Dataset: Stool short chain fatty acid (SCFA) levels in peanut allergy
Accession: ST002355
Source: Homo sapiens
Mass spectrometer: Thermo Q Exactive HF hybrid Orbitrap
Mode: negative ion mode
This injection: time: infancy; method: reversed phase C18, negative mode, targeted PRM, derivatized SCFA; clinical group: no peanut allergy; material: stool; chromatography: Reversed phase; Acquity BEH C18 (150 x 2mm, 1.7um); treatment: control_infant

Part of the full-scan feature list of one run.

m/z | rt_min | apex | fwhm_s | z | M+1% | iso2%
309.8705 | 7.38 | 8.3e3 | 49 | - | - | -
359.1407 | 7.38 | 1.3e4 | 3 | - | - | -
332.1217 | 7.39 | 1.5e4 | 4 | - | - | -
334.1189 | 7.39 | 5.5e3 | 2 | - | - | -
340.0226 | 7.39 | 1.0e4 | 2 | - | - | -
295.8822 | 7.39 | 5.9e3 | 8 | - | - | -
258.8194 | 7.39 | 5.9e3 | 11 | - | - | -
236.8780 | 7.39 | 5.8e3 | 6 | - | - | -
197.0428 | 7.39 | 5.6e3 | 1 | - | - | -
172.0277 | 7.40 | 6.4e3 | 25 | - | - | -
207.0085 | 7.40 | 5.5e3 | 2 | - | - | -
226.9007 | 7.40 | 8.0e3 | 21 | - | - | -
307.8753 | 7.40 | 7.5e3 | 56 | - | - | -
256.8223 | 7.40 | 5.8e3 | 7 | - | - | -
196.8945 | 7.41 | 5.7e3 | 5 | - | - | -
395.0353 | 7.41 | 5.9e3 | 12 | - | - | -
329.1028 | 7.41 | 7.4e3 | 3 | - | - | -
174.9980 | 7.41 | 6.8e3 | 4 | - | - | -
172.8315 | 7.41 | 5.6e3 | 4 | - | - | -
193.0502 | 7.41 | 5.6e3 | 2 | - | - | -
195.9243 | 7.41 | 5.5e3 | 3 | - | - | -
411.8554 | 7.42 | 5.6e3 | 3 | - | - | -
311.8339 | 7.42 | 8.7e3 | 65 | - | - | -
190.9931 | 7.42 | 7.0e3 | 2 | - | - | -
269.0422 | 7.42 | 6.7e3 | 10 | - | - | -
174.0015 | 7.42 | 6.2e3 | 1 | - | - | -
166.9427 | 7.42 | 5.5e3 | 6 | - | - | -
326.9041 | 7.43 | 6.9e3 | 36 | - | - | -
161.9022 | 7.43 | 5.5e3 | 5 | - | - | -
209.9211 | 7.43 | 1.7e4 | 8 | - | - | -
172.8297 | 7.43 | 1.4e4 | 41 | - | - | -
287.0163 | 7.43 | 6.2e3 | 8 | - | - | -
181.9371 | 7.43 | 6.2e3 | 2 | - | - | -
173.8286 | 7.44 | 3.2e4 | 41 | - | - | -
255.8579 | 7.44 | 7.5e3 | 39 | - | - | -
207.9842 | 7.44 | 6.9e3 | 44 | - | - | -
254.8924 | 7.44 | 1.1e4 | 60 | - | - | -
233.0043 | 7.44 | 6.6e3 | 9 | - | - | -
211.9924 | 7.44 | 6.2e3 | 10 | - | - | -
292.9093 | 7.44 | 6.0e3 | 6 | - | - | -
